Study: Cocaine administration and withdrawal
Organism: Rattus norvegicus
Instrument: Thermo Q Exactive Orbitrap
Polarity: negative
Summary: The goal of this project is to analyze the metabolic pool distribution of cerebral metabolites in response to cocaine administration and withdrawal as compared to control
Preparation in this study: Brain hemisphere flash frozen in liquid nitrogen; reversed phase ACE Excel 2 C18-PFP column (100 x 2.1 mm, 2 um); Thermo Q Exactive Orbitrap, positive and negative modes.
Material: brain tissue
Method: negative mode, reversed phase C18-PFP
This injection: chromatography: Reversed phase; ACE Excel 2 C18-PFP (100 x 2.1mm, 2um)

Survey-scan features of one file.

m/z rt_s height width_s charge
843.5 364 2.6e4 4 -
642.9 364 2.1e4 4 -
663.6 364 2.0e4 3 -
889.8 364 1.7e4 3 -
951.1 364 1.7e4 7 1
929.4 364 1.5e4 2 -
113.0 364 1.2e4 10 -
824.0 364 1.1e4 2 -
405.4 364 1.1e4 6 -
909.2 364 1.0e4 4 -
840.6 364 9.3e3 2 -
763.4 364 9.1e3 4 -
905.9 364 8.6e3 3 -
425.5 364 6.7e3 3 -
658.7 365 4.6e4 10 -
517.4 365 3.1e4 9 -
742.9 365 2.6e4 4 1
953.5 365 2.4e4 6 -
654.8 365 2.3e4 10 -
570.1 365 2.0e4 2 -
939.7 365 1.9e4 9 -
695.3 365 1.4e4 5 -
794.7 365 1.1e4 3 -
784.4 365 1.1e4 6 1
863.4 365 1.1e4 4 -
880.4 365 1.1e4 3 -
941.1 365 1.0e4 3 1
841.3 365 8.3e3 5 -
945.4 365 8.0e3 3 -
871.2 365 4.9e4 12 1
884.1 365 4.0e4 8 -
876.6 365 2.4e4 2 -
327.2 365 2.4e4 5 -
582.4 365 1.7e4 2 -
952.5 365 1.4e4 3 -
361.3 365 1.2e4 3 -
892.9 365 1.0e4 6 -
739.2 365 9.6e3 3 -
992.8 365 8.9e3 3 -
433.3 365 8.7e3 3 -
